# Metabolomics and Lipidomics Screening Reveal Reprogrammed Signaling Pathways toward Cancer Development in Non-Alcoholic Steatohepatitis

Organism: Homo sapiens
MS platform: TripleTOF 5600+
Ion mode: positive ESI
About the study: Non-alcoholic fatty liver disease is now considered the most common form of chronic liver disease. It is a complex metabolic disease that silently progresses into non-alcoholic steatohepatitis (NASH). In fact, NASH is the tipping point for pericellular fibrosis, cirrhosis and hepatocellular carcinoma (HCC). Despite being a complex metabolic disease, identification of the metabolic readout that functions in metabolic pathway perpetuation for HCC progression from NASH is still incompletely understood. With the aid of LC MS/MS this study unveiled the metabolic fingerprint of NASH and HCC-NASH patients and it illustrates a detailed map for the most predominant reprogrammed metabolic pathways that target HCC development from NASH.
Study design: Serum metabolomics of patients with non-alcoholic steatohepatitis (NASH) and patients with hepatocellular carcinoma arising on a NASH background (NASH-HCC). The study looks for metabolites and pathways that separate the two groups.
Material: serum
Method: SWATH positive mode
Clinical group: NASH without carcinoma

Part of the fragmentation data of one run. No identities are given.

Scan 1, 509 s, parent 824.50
803.8255 (34)
804.4855 (31)
807.4929 (47)
808.4991 (67)
808.8291 (33)
808.9985 (47)
809.4986 (43)
810.5067 (46)
811.4903 (36)
816.4872 (48)
817.4809 (33)
820.5325 (100)
821.5291 (64)
822.5170 (36)

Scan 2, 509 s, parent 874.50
838.5397 (10)
839.5418 (5)
850.5179 (5)
854.4932 (5)
855.4932 (6)
860.5260 (100)
861.5305 (52)
862.5272 (17)
863.5213 (7)
864.0324 (7)
864.5345 (11)
865.0370 (6)
872.0331 (7)
872.5280 (8)

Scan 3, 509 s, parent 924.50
902.4991 (18)
903.5215 (13)
905.0547 (12)
905.5450 (18)
910.5368 (16)
911.0304 (13)
911.5424 (15)
918.5568 (34)
919.5659 (41)
920.0705 (36)
920.4641 (100)
921.4536 (94)
921.5715 (15)
922.4454 (45)

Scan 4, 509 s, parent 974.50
949.6126 (26)
950.6126 (27)
951.5803 (14)
957.5327 (20)
958.0416 (14)
958.5500 (15)
959.3953 (41)
959.5450 (17)
960.3924 (20)
960.5506 (16)
965.5363 (12)
966.3464 (17)
971.5969 (100)
972.6006 (65)

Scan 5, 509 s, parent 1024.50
527.3166 (35)
1002.5697 (30)
1003.5637 (45)
1005.0767 (29)
1005.5797 (40)
1007.6161 (33)
1013.0626 (34)
1013.5675 (53)
1014.0693 (31)
1014.5701 (31)
1020.4636 (30)
1021.4120 (100)
1021.5398 (35)
1022.4092 (67)

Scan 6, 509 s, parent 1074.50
1050.4741 (58)
1051.4769 (100)
1052.4840 (36)
1053.4938 (13)
1054.6245 (5)
1055.6165 (7)
1058.4147 (43)
1059.4105 (29)
1060.4158 (13)
1060.6096 (5)
1061.1068 (6)
1061.6323 (5)
1070.6234 (8)
1072.4547 (25)

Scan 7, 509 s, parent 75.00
53.0046 (6)
53.0397 (7)
58.0672 (5)
59.0507 (100)
60.0498 (9)
61.0377 (20)
69.0484 (11)
72.0833 (5)

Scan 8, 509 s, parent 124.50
55.0553 (7)
58.0656 (67)
59.0496 (20)
59.0733 (20)
65.0404 (14)
70.0658 (11)
72.0813 (14)
73.0665 (8)
91.0509 (8)
93.0385 (7)
109.0127 (7)
117.0597 (10)
118.0868 (100)
121.0312 (13)

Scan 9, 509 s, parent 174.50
84.0800 (28)
84.9600 (30)
110.0655 (31)
117.0647 (31)
120.0788 (37)
135.0431 (44)
135.1085 (28)
149.0226 (100)
150.0349 (30)
162.1129 (81)
163.0356 (48)
167.1034 (34)
170.0974 (30)
172.1118 (28)

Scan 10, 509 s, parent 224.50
129.0697 (19)
149.0222 (100)
155.0694 (19)
159.0626 (22)
165.0525 (29)
177.0569 (21)
177.1258 (21)
189.1253 (17)
195.1302 (20)
205.1569 (94)
207.1727 (17)
211.1436 (22)
219.1728 (26)
220.1828 (28)

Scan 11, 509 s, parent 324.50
89.0602 (29)
120.0813 (100)
121.0847 (13)
133.0881 (27)
177.1131 (17)
273.1260 (13)
287.1405 (15)
296.1874 (31)
301.1423 (13)
303.1560 (13)
307.1181 (16)
313.1574 (32)
319.1372 (22)
321.1538 (18)

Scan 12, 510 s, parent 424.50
86.0594 (64)
150.0907 (23)
176.1068 (26)
198.1382 (45)
235.1432 (20)
241.1657 (24)
255.1588 (36)
261.1579 (31)
287.1727 (27)
310.2156 (30)
410.7715 (100)
411.2714 (60)
416.2534 (23)
419.7767 (24)

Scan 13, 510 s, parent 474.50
147.0486 (31)
255.1600 (19)
296.1987 (46)
296.6999 (19)
341.0140 (17)
409.2237 (32)
445.1124 (27)
461.2903 (33)
461.7928 (18)
462.2739 (27)
466.3037 (100)
466.8050 (71)
467.2248 (27)
467.3049 (31)

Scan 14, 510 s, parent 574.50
133.0867 (23)
177.1127 (14)
487.3246 (14)
505.3402 (16)
547.3342 (68)
548.3370 (25)
563.3863 (14)
564.3587 (100)
565.3601 (50)
566.3557 (16)
569.3157 (57)
570.3199 (22)
571.3488 (16)
572.3619 (18)

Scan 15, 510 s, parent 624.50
133.0874 (26)
177.1136 (18)
258.1883 (14)
591.3612 (75)
592.3662 (30)
598.3984 (72)
599.3999 (32)
608.3851 (100)
609.3925 (58)
610.3924 (20)
613.3446 (89)
614.3491 (27)
616.4081 (75)
617.4122 (40)

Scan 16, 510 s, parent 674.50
175.1086 (38)
289.1537 (60)
418.1953 (51)
489.2327 (87)
490.2332 (39)
561.1804 (28)
602.3171 (37)
654.3655 (100)
655.2819 (55)
655.3666 (25)
655.7819 (52)
656.2869 (32)
666.2739 (46)
666.7754 (40)

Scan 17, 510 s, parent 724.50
284.2030 (9)
539.3624 (10)
624.4147 (16)
645.3312 (9)
701.7882 (12)
704.7263 (10)
707.4055 (8)
709.4673 (100)
709.7743 (12)
710.4662 (50)
711.4691 (18)
712.4171 (16)
713.4174 (11)
714.4268 (8)

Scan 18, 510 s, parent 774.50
750.4584 (34)
751.4649 (17)
752.4590 (10)
752.9648 (12)
753.4629 (11)
761.4695 (13)
761.8011 (8)
765.4340 (100)
766.4400 (48)
766.8057 (10)
767.1429 (10)
767.4594 (27)
768.4471 (11)
771.4676 (9)

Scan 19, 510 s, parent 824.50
804.1589 (43)
804.4893 (39)
807.4960 (66)
808.4965 (79)
808.8350 (51)
809.0031 (52)
809.4944 (44)
810.5037 (52)
816.4920 (54)
816.9919 (37)
817.4902 (39)
820.5312 (100)
821.5332 (58)
824.4884 (45)

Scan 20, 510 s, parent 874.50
820.5276 (6)
838.5391 (15)
839.5461 (8)
856.5154 (6)
860.5264 (100)
861.5272 (53)
862.5292 (20)
863.5204 (9)
864.0292 (10)
864.5334 (12)
865.0341 (7)
865.5176 (7)
872.0342 (9)
872.5316 (12)

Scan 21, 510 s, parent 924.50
901.9958 (9)
902.5082 (13)
903.0000 (11)
903.5072 (16)
905.5436 (10)
909.5319 (9)
910.5066 (15)
911.5235 (14)
918.5522 (24)
919.5623 (29)
920.0665 (16)
920.4601 (100)
921.4427 (100)
922.4498 (45)

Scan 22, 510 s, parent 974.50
949.6127 (15)
950.6183 (21)
951.5986 (13)
957.5402 (12)
958.5419 (13)
959.3926 (40)
959.5447 (17)
960.3948 (22)
960.5490 (12)
961.5509 (10)
966.3478 (8)
966.5579 (9)
971.5966 (100)
972.5996 (62)

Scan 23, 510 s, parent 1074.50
1050.4772 (54)
1051.4808 (100)
1052.4854 (34)
1053.4930 (11)
1054.6217 (5)
1055.6223 (5)
1058.4048 (23)
1059.4059 (17)
1060.3994 (6)
1070.6124 (5)
1072.4569 (28)

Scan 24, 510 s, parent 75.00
53.0016 (7)
53.0397 (6)
56.0534 (4)
58.0320 (7)
59.0492 (100)
60.0458 (9)
60.0794 (7)
61.0391 (27)
69.0452 (20)
70.0624 (7)
72.0785 (5)

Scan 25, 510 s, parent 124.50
55.0526 (12)
58.0649 (76)
59.0486 (44)
59.0713 (22)
65.0372 (29)
70.0638 (17)
72.0808 (11)
73.0635 (15)
77.0386 (11)
79.0518 (17)
91.0529 (11)
109.0707 (13)
115.0526 (14)
118.0855 (100)

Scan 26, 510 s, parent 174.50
77.0392 (22)
84.9579 (25)
115.0543 (24)
117.0658 (37)
121.0260 (21)
133.0619 (44)
135.0435 (40)
135.1008 (31)
149.0233 (35)
155.1050 (29)
157.0791 (33)
162.1119 (100)
163.0368 (23)
163.1188 (29)

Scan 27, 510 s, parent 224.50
69.0681 (24)
91.0520 (25)
129.0707 (22)
149.0216 (100)
158.0264 (25)
159.0659 (54)
165.0556 (44)
177.0495 (21)
205.1568 (75)
206.1638 (21)
210.1121 (22)
212.1204 (31)
217.1073 (25)
219.1743 (40)

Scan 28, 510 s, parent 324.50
86.0602 (5)
89.0594 (9)
120.0801 (100)
121.0825 (13)
133.0856 (13)
166.0866 (10)
273.1192 (5)
296.1839 (10)
305.1921 (5)
307.1175 (9)
313.1535 (34)
314.1596 (8)
315.1365 (6)
321.1460 (5)

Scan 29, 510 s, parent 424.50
86.0595 (38)
176.1051 (19)
198.1375 (28)
242.1514 (17)
255.1591 (28)
261.1570 (16)
283.1896 (18)
310.2146 (17)
410.7695 (100)
411.2716 (66)
411.7727 (17)
416.2524 (18)
419.7757 (29)
420.2738 (18)

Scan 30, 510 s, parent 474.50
147.0481 (29)
254.1747 (19)
296.1996 (55)
296.7023 (33)
310.6941 (23)
341.0169 (19)
409.2253 (33)
445.1202 (21)
461.2921 (39)
462.2786 (26)
466.3053 (100)
466.8047 (77)
467.2253 (32)
467.3094 (31)

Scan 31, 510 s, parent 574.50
133.0852 (19)
177.1107 (10)
505.3419 (15)
547.3332 (60)
548.3348 (15)
563.3723 (11)
564.3597 (100)
565.3616 (40)
566.3597 (17)
569.3143 (49)
570.3223 (16)
571.3370 (12)
572.3604 (15)
572.8643 (13)

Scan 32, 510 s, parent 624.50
133.0853 (25)
177.1109 (16)
258.1833 (17)
591.3571 (67)
592.3606 (27)
598.3945 (96)
599.3970 (45)
608.3817 (100)
609.3875 (53)
610.3911 (18)
613.3389 (76)
614.3469 (24)
616.4038 (94)
617.4080 (48)

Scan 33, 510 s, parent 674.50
175.1059 (25)
289.1490 (38)
418.1915 (37)
489.2283 (61)
490.2313 (17)
561.1788 (21)
602.3121 (22)
654.3600 (100)
655.2803 (43)
655.3668 (22)
655.7789 (39)
656.2829 (20)
666.2707 (31)
666.7712 (29)

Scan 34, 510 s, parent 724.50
284.2032 (11)
539.3628 (9)
624.4139 (16)
625.4038 (9)
701.7856 (11)
704.2268 (10)
705.4214 (9)
709.4648 (100)
709.7761 (14)
710.4637 (51)
711.4550 (18)
712.4174 (14)
713.4123 (10)
714.4392 (8)

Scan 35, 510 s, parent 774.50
750.4616 (35)
751.4615 (18)
752.4592 (9)
752.9683 (8)
753.4650 (10)
758.4337 (8)
761.4694 (12)
761.8054 (9)
765.4341 (100)
766.4418 (51)
766.8058 (9)
767.1418 (8)
767.4609 (25)
768.4484 (12)

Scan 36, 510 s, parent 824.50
800.8372 (39)
803.8296 (39)
804.1634 (41)
807.4933 (64)
808.4955 (83)
808.8298 (43)
808.9958 (51)
809.4975 (48)
810.5022 (52)
811.4968 (38)
816.4958 (52)
820.5312 (100)
821.5236 (67)
822.5101 (42)

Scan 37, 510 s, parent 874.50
820.5306 (11)
838.5408 (34)
839.5422 (21)
840.5316 (8)
850.5148 (10)
860.5238 (100)
861.5266 (51)
862.5272 (20)
863.5132 (12)
864.0306 (13)
864.5242 (16)
865.0265 (9)
872.0232 (11)
872.5220 (15)

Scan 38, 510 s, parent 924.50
901.9993 (11)
902.4998 (14)
903.0018 (11)
903.5067 (13)
904.5197 (15)
905.5343 (15)
907.4796 (15)
911.5250 (12)
918.5612 (29)
919.5627 (28)
920.0633 (20)
920.4588 (92)
921.4413 (100)
922.4460 (46)

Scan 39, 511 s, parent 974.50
949.5965 (14)
950.6038 (20)
951.5846 (12)
953.5679 (6)
957.5299 (11)
958.5388 (9)
959.3851 (28)
959.5313 (12)
960.3948 (14)
960.5392 (10)
961.3788 (7)
961.5524 (7)
971.5898 (100)
972.5936 (59)

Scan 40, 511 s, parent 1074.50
1050.4736 (55)
1051.4760 (100)
1052.4819 (35)
1053.4768 (11)
1054.6008 (6)
1058.4103 (18)
1059.4114 (13)
1060.4109 (6)
1060.6697 (4)
1061.6431 (4)
1070.6034 (5)
1072.4540 (31)

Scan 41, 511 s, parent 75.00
53.0018 (16)
55.0541 (10)
58.0653 (7)
59.0491 (100)
60.0598 (4)
60.0790 (5)
61.0382 (21)
65.0383 (5)
69.0440 (19)
70.0646 (4)

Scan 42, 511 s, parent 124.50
55.0534 (17)
58.0644 (51)
59.0477 (37)
59.0722 (12)
65.0365 (14)
70.0651 (20)
72.0804 (11)
73.0633 (9)
84.0451 (8)
108.0854 (10)
109.0096 (11)
118.0857 (100)
119.0856 (16)
121.0272 (14)

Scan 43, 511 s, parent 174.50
70.0652 (31)
84.9585 (37)
105.0693 (32)
109.0982 (37)
120.0817 (33)
130.0862 (32)
135.0435 (77)
149.0255 (100)
152.0685 (30)
155.1045 (32)
158.0977 (34)
162.1144 (96)
163.0387 (58)
170.0946 (52)

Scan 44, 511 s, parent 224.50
69.0703 (18)
77.0395 (22)
91.0552 (16)
93.0690 (32)
121.0277 (19)
129.0698 (22)
149.0250 (100)
159.0661 (26)
165.0542 (31)
205.1594 (77)
211.1393 (32)
217.1057 (17)
219.1792 (22)
220.1831 (26)

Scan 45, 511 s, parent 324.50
120.0796 (100)
121.0823 (13)
133.0850 (6)
166.0858 (11)
177.1127 (4)
309.1640 (4)
311.2029 (5)
313.1547 (28)
314.1588 (9)
315.1451 (5)
317.1499 (4)

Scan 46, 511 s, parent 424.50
86.0601 (56)
150.0927 (23)
176.1075 (22)
198.1403 (36)
241.1695 (21)
255.1624 (30)
261.1618 (22)
310.2184 (22)
410.7721 (100)
411.2741 (59)
411.7738 (21)
416.2547 (20)
419.7785 (28)
420.2801 (19)

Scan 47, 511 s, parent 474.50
147.0495 (20)
255.1594 (24)
268.1673 (15)
296.1993 (47)
296.6993 (20)
310.6929 (19)
341.0132 (15)
409.2244 (20)
461.2941 (25)
462.2765 (18)
466.3064 (100)
466.8069 (66)
467.2310 (17)
467.3072 (27)

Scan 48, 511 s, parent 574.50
133.0845 (19)
177.1119 (12)
489.2301 (19)
505.3380 (14)
547.3303 (59)
548.3356 (16)
563.3743 (14)
564.3571 (100)
565.3613 (44)
569.3115 (58)
570.3345 (19)
571.3449 (13)
572.3627 (17)
572.8607 (13)

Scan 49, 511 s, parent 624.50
133.0849 (23)
258.1844 (18)
513.3433 (17)
591.3580 (61)
592.3597 (21)
598.3944 (100)
599.3990 (44)
608.3826 (89)
609.3887 (47)
613.3426 (51)
614.3419 (17)
616.4047 (92)
617.4110 (52)
618.4126 (15)

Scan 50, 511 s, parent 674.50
175.1082 (19)
289.1522 (29)
418.1944 (27)
489.2329 (44)
561.1817 (14)
602.3167 (17)
654.3666 (100)
655.2849 (33)
655.3705 (25)
655.7831 (29)
656.2855 (13)
656.3682 (16)
666.2744 (24)
666.7750 (17)

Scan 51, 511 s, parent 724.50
284.2038 (11)
624.4161 (17)
697.4268 (10)
701.7923 (10)
704.2280 (11)
704.7275 (10)
705.4235 (12)
709.4668 (100)
709.7758 (12)
710.4691 (56)
711.4627 (20)
712.4272 (15)
713.4127 (17)
714.4370 (14)

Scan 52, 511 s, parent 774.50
750.4613 (35)
751.4589 (19)
752.4614 (8)
752.9637 (9)
753.4585 (8)
761.4705 (9)
761.8063 (8)
762.1428 (8)
765.4323 (100)
766.4369 (47)
766.8051 (9)
767.1374 (9)
767.4518 (27)
768.4498 (9)

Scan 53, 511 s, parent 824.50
800.8436 (33)
803.8283 (38)
804.1594 (42)
804.4838 (47)
807.4937 (61)
808.4965 (63)
808.8269 (35)
809.4922 (39)
810.4968 (36)
816.4840 (37)
820.5317 (100)
821.3302 (44)
821.5294 (57)
822.5151 (34)

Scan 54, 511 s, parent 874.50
820.5392 (8)
838.5419 (25)
839.5504 (15)
843.5210 (7)
855.5014 (7)
860.5284 (100)
861.5296 (52)
862.5307 (22)
863.5327 (11)
864.0298 (11)
864.5325 (15)
865.0326 (10)
872.0235 (8)
872.5396 (12)

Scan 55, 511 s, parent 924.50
902.5036 (13)
903.0054 (13)
903.5175 (19)
904.5405 (17)
905.5414 (15)
910.5253 (19)
911.5253 (16)
915.5551 (13)
918.5645 (31)
919.5671 (35)
920.0689 (19)
920.4690 (96)
921.4540 (100)
922.4566 (44)

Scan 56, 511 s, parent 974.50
931.5966 (8)
932.5982 (10)
949.6117 (27)
950.6129 (27)
951.6005 (19)
952.5938 (8)
957.5421 (11)
958.5405 (11)
959.3931 (18)
959.5463 (16)
960.3932 (12)
960.5654 (9)
971.5993 (100)
972.6002 (61)

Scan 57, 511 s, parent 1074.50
1050.4749 (57)
1051.4780 (100)
1052.4838 (37)
1053.4818 (10)
1054.6190 (5)
1055.6274 (5)
1058.4056 (17)
1059.4030 (14)
1060.4137 (6)
1060.6566 (9)
1061.6555 (7)
1070.6123 (6)
1071.6053 (4)
1072.4600 (32)

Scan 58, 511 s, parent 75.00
53.0019 (7)
53.0387 (5)
56.0484 (7)
58.0323 (5)
59.0495 (100)
60.0445 (11)
60.0589 (5)
60.0804 (7)
61.0377 (18)
68.0585 (7)
69.0431 (28)
70.0658 (5)

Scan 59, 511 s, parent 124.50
58.0655 (72)
59.0493 (31)
59.0731 (36)
61.0308 (11)
65.0395 (31)
70.0656 (23)
72.0806 (11)
91.0541 (14)
114.0909 (10)
116.0704 (19)
118.0881 (100)
119.0903 (16)
121.0306 (17)
122.0926 (11)

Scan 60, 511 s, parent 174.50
67.0545 (23)
84.9601 (24)
103.0472 (23)
107.0485 (26)
115.0538 (29)
135.0454 (44)
135.1032 (31)
141.0714 (24)
149.0239 (96)
157.0926 (33)
158.1034 (25)
161.0723 (31)
162.1124 (100)
163.0423 (35)
